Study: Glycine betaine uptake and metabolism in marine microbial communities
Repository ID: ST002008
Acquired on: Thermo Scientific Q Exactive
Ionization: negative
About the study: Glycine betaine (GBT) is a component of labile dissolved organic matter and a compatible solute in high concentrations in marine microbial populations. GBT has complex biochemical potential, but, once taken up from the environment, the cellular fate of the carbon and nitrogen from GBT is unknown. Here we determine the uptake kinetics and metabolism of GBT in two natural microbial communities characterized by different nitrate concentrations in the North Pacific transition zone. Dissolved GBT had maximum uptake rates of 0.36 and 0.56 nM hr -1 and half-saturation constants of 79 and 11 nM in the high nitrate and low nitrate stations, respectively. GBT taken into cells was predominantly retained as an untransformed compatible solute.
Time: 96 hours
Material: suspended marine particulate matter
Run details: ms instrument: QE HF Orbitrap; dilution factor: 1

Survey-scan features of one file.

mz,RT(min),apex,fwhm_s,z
81.0446,15.02,7.4e5,8,-
95.0239,15.02,7.3e5,4,-
82.0398,15.02,6.8e5,8,-
65.9972,15.02,6.4e5,7,-
150.0664,15.02,6.3e5,8,-
108.0191,15.02,6.2e5,8,-
175.0619,15.02,6.2e5,9,-
162.0665,15.02,5.8e5,6,-
110.0348,15.02,5.7e5,5,-
111.0552,15.02,5.5e5,5,-
124.0505,15.02,5.5e5,5,-
138.0663,15.02,5.3e5,4,-
97.0395,15.02,5.0e5,8,-
186.0779,15.02,4.9e5,7,-
121.0396,15.02,4.8e5,5,-
93.0082,15.02,4.7e5,8,-
86.0236,15.02,4.6e5,10,-
147.0666,15.02,4.5e5,6,-
149.0459,15.02,4.4e5,5,-
189.0775,15.02,4.1e5,7,-
99.0188,15.02,3.9e5,5,-
177.0774,15.02,3.8e5,8,-
172.0621,15.02,3.8e5,11,-
187.0619,15.02,3.6e5,12,-
202.0730,15.02,3.4e5,10,-
111.0188,15.02,3.3e5,6,-
134.0714,15.02,3.2e5,7,-
190.0729,15.02,3.0e5,7,-
137.0346,15.02,2.8e5,12,-
213.0889,15.02,2.7e5,9,-
160.0508,15.02,2.7e5,8,-
173.0461,15.02,2.6e5,5,-
116.0243,15.02,2.6e5,8,-
84.0191,15.02,2.6e5,7,-
133.0397,15.02,2.4e5,7,-
184.0621,15.02,2.3e5,9,-
165.0774,15.02,2.3e5,9,-
150.0300,15.02,2.1e5,5,-
183.0668,15.02,2.1e5,9,-
108.0556,15.02,2.0e5,10,-
158.0463,15.02,2.0e5,9,-
139.0503,15.02,1.9e5,6,-
174.0777,15.02,1.7e5,6,-
164.0822,15.02,1.6e5,11,-
169.0511,15.02,1.5e5,5,-
72.0079,15.02,1.5e5,21,-
162.0776,15.02,1.4e5,11,-
85.0283,15.02,1.3e5,22,-
179.0567,15.02,1.1e5,7,-
205.0727,15.02,1.0e5,6,-
107.0240,15.04,7.0e5,5,-
161.0460,15.04,4.0e5,7,-
125.0346,15.04,4.0e5,12,-
204.0887,15.04,1.7e5,9,-
100.0392,15.04,1.7e5,23,-
60.8697,15.07,7.6e5,9,-
98.9656,15.07,1.2e5,17,-
198.9556,15.07,1.1e5,7,-
149.0459,15.10,3.6e5,4,-
61.0081,15.10,1.9e5,6,-
96.0079,15.10,1.8e5,13,-
61.0090,15.10,1.6e5,18,-
101.0344,15.10,1.1e5,18,-
214.9333,15.12,1.3e5,26,-
103.0024,15.12,1.1e5,11,-
246.9299,15.13,1.6e5,31,-
76.9687,15.15,1.1e5,9,-
96.0556,15.18,1.4e5,15,-
61.0164,15.20,6.9e5,10,-
61.0174,15.20,4.8e5,12,-
61.0270,15.20,3.1e5,23,-
227.9651,15.20,2.0e5,37,-
66.0085,15.21,4.2e5,8,-
138.0663,15.21,2.9e5,19,-
65.9972,15.21,2.8e5,7,-
113.0345,15.21,1.4e5,9,-
107.0371,15.21,1.4e5,8,-
164.0821,15.21,1.2e5,6,-
94.9919,15.21,9.5e4,9,-
105.9348,15.23,1.8e5,117,-
214.0801,15.24,1.1e5,11,-
100.9844,15.26,3.3e5,87,-
272.9243,15.26,1.4e5,24,-
133.9841,15.26,1.2e5,8,-
256.9466,15.27,1.3e5,11,-
123.9010,15.27,1.3e5,7,-
60.9791,15.29,3.1e5,8,-
133.0509,15.32,8.9e5,4,-
134.0349,15.32,8.7e5,7,-
121.0508,15.32,8.0e5,9,-
90.0085,15.32,7.8e5,4,-
159.0667,15.32,7.2e5,5,-
175.0619,15.32,6.9e5,4,-
186.0779,15.32,6.8e5,8,-
202.0730,15.32,6.2e5,5,-
93.0082,15.32,5.9e5,4,-
172.0621,15.32,4.8e5,4,-
198.0780,15.32,4.6e5,4,-
160.0508,15.32,4.3e5,5,-
146.0349,15.32,4.2e5,5,-
187.0618,15.32,4.0e5,9,-
216.0888,15.32,3.9e5,6,-
149.0459,15.32,3.9e5,4,-
89.0133,15.32,3.7e5,6,-
119.0240,15.32,3.7e5,7,-
146.0714,15.32,3.6e5,5,-
201.0776,15.32,3.3e5,5,-
133.0396,15.32,3.0e5,6,-
210.0782,15.32,3.0e5,7,-
135.0554,15.32,2.8e5,30,-
174.0667,15.32,2.6e5,6,-
185.0826,15.32,2.6e5,8,-
183.0670,15.32,2.5e5,8,-
161.0824,15.32,2.1e5,11,-
200.0936,15.32,2.1e5,6,-
213.0890,15.32,2.0e5,10,-
228.0890,15.32,1.9e5,11,-
119.0604,15.32,1.8e5,10,-
203.0933,15.32,1.7e5,11,-
196.0623,15.32,1.6e5,10,-
133.0590,15.32,1.6e5,5,-
193.0725,15.32,1.6e5,12,-
80.0105,15.32,1.5e5,26,-
239.1060,15.32,1.5e5,8,-
123.0188,15.32,1.4e5,12,-
249.9702,15.35,1.8e5,81,-
94.0286,15.35,1.3e5,18,-
112.9980,15.35,9.1e4,8,-
103.0024,15.37,9.1e4,7,-
114.9345,15.38,1.9e5,8,-
125.0345,15.40,1.8e5,7,-
135.9441,15.40,1.4e5,19,-
174.9736,15.40,1.2e5,11,-
60.9573,15.41,2.7e5,11,-
133.9840,15.41,8.7e4,5,-
60.8696,15.44,6.5e5,7,-
158.9927,15.44,1.6e5,9,-
76.9688,15.44,1.2e5,11,-
99.9246,15.44,1.2e5,7,-
61.0096,15.46,1.5e5,20,-
194.9052,15.46,1.5e5,20,-
214.9335,15.46,1.4e5,7,-
117.9275,15.48,2.0e5,19,-
114.9351,15.48,1.8e5,31,-
166.0534,15.48,1.5e5,31,-
61.0049,15.49,2.3e5,25,-
100.0392,15.49,1.3e5,5,-
253.9026,15.49,1.0e5,21,-
60.9667,15.51,7.2e5,8,-
61.0173,15.51,3.7e5,4,-
89.0231,15.54,1.1e5,7,-
157.0114,15.54,1.1e5,7,-
188.9537,15.55,1.8e5,65,-
213.0729,15.59,1.4e5,5,-
116.9333,15.59,9.7e4,7,-
110.0348,15.60,2.4e5,9,-
157.0511,15.62,4.6e5,5,-
66.0085,15.62,4.0e5,7,-
107.0239,15.62,3.0e5,5,-
90.0086,15.62,3.0e5,6,-
108.0192,15.62,2.3e5,7,-
190.0730,15.62,2.0e5,7,-
92.0494,15.62,1.3e5,33,-
87.0188,15.63,1.6e5,56,-
166.0535,15.63,1.2e5,25,-
60.9840,15.65,8.5e5,7,-
60.9667,15.65,6.9e5,20,-
61.0269,15.66,3.2e5,21,-
227.9616,15.68,2.3e5,34,-
112.9981,15.69,1.5e5,50,-
130.0400,15.71,5.5e5,5,-
121.0508,15.71,5.1e5,7,-
93.0082,15.71,2.2e5,10,-
190.9743,15.71,1.8e5,72,-
183.0669,15.71,1.3e5,12,-
165.0185,15.76,6.4e5,10,-
63.9994,15.79,1.5e5,10,-
72.9919,15.79,1.1e5,7,-
60.9571,15.83,2.5e5,25,-
116.0242,15.83,1.5e5,7,-
60.9566,15.85,3.7e5,13,-
61.0367,15.85,1.5e5,23,-
135.9440,15.85,1.4e5,21,-
85.0283,15.85,8.7e4,7,-
131.0353,15.87,7.9e5,5,-
148.0507,15.87,7.1e5,5,-
105.0446,15.87,6.1e5,7,-
136.0506,15.87,5.9e5,6,-
118.0399,15.87,5.4e5,8,-
171.0668,15.87,4.9e5,6,-
159.0668,15.87,4.0e5,5,-
90.0085,15.87,3.8e5,8,-
93.0082,15.87,3.0e5,4,-
147.0666,15.87,2.8e5,4,-
108.0192,15.87,2.2e5,9,-
172.0621,15.87,2.1e5,24,-
198.0779,15.87,2.0e5,8,-
146.0714,15.87,1.8e5,9,-
190.0728,15.87,1.7e5,8,-
60.9737,15.87,1.6e5,23,-
